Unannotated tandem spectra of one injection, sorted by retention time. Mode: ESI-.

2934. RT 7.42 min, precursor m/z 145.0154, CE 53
MAJOR, >20%	91.9722, 91.9769, 99.0084, 85.0259

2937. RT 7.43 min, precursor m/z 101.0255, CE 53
MAJOR, >20%	63.4943, 83.4175, 53.6553, 77.4938, 73.6046, 56.4317, 72.6383, 50.0208

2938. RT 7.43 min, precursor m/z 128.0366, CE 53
MAJOR, >20%	128.0369, 68.9551, 108.1215, 113.0865, 57.9282

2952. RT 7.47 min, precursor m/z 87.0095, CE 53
MAJOR, >20%	87.0095, 66.6509, 54.5670, 82.5557, 51.6926

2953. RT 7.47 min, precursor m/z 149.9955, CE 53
MAJOR, >20%	106.0057, 149.9960, 88.0634, 75.0076, 56.0173, 59.9473, 62.0404

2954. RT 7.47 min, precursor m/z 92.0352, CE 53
MAJOR, >20%	92.0352
MINOR, <20%	52.2401, 77.1527, 58.2081, 60.0452, 51.6837

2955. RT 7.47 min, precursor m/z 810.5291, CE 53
MAJOR, >20%	78.9594, 283.2643
MINOR, <20%	810.5283, 152.9975, 614.6631, 498.0289, 376.1398

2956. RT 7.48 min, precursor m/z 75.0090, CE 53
MAJOR, >20%	75.0091
MINOR, <20%	52.0690, 51.4356, 61.4284, 53.1837

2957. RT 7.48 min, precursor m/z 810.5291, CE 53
MAJOR, >20%	78.9593
MINOR, <20%	283.2641, 152.9967, 784.9129, 197.0042, 483.3820, 284.2686, 140.0871, 91.9749, 335.6596

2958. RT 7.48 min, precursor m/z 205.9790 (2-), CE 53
MAJOR, >20%	79.9577, 252.0429, 253.0475
MINOR, <20%	166.5029, 166.0013, 195.0461, 398.4856, 146.3270, 399.2921, 63.3327, 67.4719

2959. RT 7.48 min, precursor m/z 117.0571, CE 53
MAJOR, >20%	99.9268, 91.9749, 117.0567, 73.0297, 57.0007

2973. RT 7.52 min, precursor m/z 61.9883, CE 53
MAJOR, >20%	61.9882

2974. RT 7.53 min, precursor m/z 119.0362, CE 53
MAJOR, >20%	119.0363, 72.9932, 75.0091, 53.9235

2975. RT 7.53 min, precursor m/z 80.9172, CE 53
MAJOR, >20%	80.9173
MINOR, <20%	68.9448

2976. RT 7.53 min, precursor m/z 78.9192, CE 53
MAJOR, >20%	78.9192
MINOR, <20%	52.9649, 53.9132, 51.9921

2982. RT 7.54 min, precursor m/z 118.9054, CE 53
MAJOR, >20%	72.9933, 75.0090, 89.0710, 115.9869, 116.0400, 54.9192, 51.9829

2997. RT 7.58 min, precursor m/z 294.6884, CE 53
MAJOR, >20%	78.9192, 80.9172, 294.6885
MINOR, <20%	79.9578, 91.9765, 124.0083, 100.9096, 104.8593

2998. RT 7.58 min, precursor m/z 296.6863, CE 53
MAJOR, >20%	80.9172, 78.9192, 296.6864
MINOR, <20%	91.9734, 169.0333, 163.1350, 269.9918

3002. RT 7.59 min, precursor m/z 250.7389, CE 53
MAJOR, >20%	78.9192, 80.9172, 250.7393
MINOR, <20%	91.9734, 93.9992, 128.9243

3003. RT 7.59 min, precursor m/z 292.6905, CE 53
MAJOR, >20%	78.9192, 292.6919
MINOR, <20%	80.9173, 91.9758, 171.1726

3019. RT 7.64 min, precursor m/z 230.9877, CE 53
MAJOR, >20%	78.9192
MINOR, <20%	189.4478, 158.5885, 61.6368, 122.8152, 54.4527, 57.3177, 92.7318

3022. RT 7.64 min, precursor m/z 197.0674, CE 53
MAJOR, >20%	61.3299, 55.2025, 85.2627, 55.6248, 65.9409

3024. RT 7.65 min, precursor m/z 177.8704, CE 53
MAJOR, >20%	78.9192, 80.9172
MINOR, <20%	106.5426, 64.8742, 53.4307, 77.8447, 54.0779

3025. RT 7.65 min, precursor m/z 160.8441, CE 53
MAJOR, >20%	78.9192, 80.9172
MINOR, <20%	91.9757, 160.8443, 127.8413

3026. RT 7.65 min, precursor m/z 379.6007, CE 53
MAJOR, >20%	80.9173, 298.6846
MINOR, <20%	91.9761, 67.9062

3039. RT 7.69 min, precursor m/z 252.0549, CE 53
MAJOR, >20%	79.9577, 124.0088, 252.0543
MINOR, <20%	106.9821, 91.9749, 160.1102, 191.9147, 80.9653, 113.1172, 51.0503

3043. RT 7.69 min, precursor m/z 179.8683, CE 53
MAJOR, >20%	80.9173
MINOR, <20%	79.9581, 100.7090, 176.3169, 106.7641, 175.4992, 50.1011, 86.1102, 58.4056, 74.3784, 66.7197, 65.8319

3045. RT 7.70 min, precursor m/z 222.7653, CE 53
MAJOR, >20%	222.7655, 78.9193, 80.9173
MINOR, <20%	91.9761, 159.1226, 184.8670, 74.9824, 57.9237

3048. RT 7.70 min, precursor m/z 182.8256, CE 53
MAJOR, >20%	80.9172, 78.9192, 182.8258
MINOR, <20%	120.1012

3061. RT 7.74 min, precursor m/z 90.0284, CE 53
MAJOR, >20%	90.0285
MINOR, <20%	84.7773, 58.2109, 69.4004, 66.1486

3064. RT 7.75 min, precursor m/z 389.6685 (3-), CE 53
MAJOR, >20%	246.8365, 309.7423, 248.8344, 228.8267, 80.9173, 389.6678, 230.8248, 310.7496, 307.7462
MINOR, <20%	91.9739, 409.3532, 1002.1021, 149.8583, 268.7500, 91.3354, 183.2389, 226.3689, 307.7897

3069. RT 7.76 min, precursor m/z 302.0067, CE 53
MAJOR, >20%	80.9171
MINOR, <20%	91.9732, 278.9030, 217.8255, 265.0565, 77.0954, 63.0583

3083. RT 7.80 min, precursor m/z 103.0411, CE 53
MAJOR, >20%	103.0413, 59.0137, 57.0345, 73.0298, 91.9753, 57.0076
MINOR, <20%	61.9013

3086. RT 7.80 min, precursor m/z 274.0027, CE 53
MAJOR, >20%	150.0571, 274.0020, 93.0355, 194.0466
MINOR, <20%	91.9719, 172.0324, 181.1690, 82.9878, 88.0071, 109.0874

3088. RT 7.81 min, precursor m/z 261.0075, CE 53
MAJOR, >20%	137.0620, 95.0514, 261.0075, 80.9173
MINOR, <20%	57.0342, 111.0768

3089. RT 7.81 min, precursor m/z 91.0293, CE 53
MAJOR, >20%	91.0295, 59.6948, 66.7062, 55.1157, 76.9895, 54.0729

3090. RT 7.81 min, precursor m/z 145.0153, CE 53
MAJOR, >20%	79.1156, 95.3839, 107.4367, 52.7278

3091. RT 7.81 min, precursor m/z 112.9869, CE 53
MAJOR, >20%	68.9958, 86.0968, 53.0753, 66.0044, 83.9700

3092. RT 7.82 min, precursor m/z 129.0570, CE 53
MAJOR, >20%	112.5296, 78.8364, 123.6559, 86.5510, 58.7537, 82.0951, 50.7481

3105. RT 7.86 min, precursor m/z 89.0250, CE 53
MAJOR, >20%	89.0252
MINOR, <20%	71.0139, 87.0095

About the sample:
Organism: Rattus norvegicus
Instrument: Thermo Q Exactive Orbitrap
Time: 3 weeks treatment
Health: control (group housed)
Dose: 15 mg/kg/day
Treatment: fluoxetine
Material: serum
Sample: group: Control
Project: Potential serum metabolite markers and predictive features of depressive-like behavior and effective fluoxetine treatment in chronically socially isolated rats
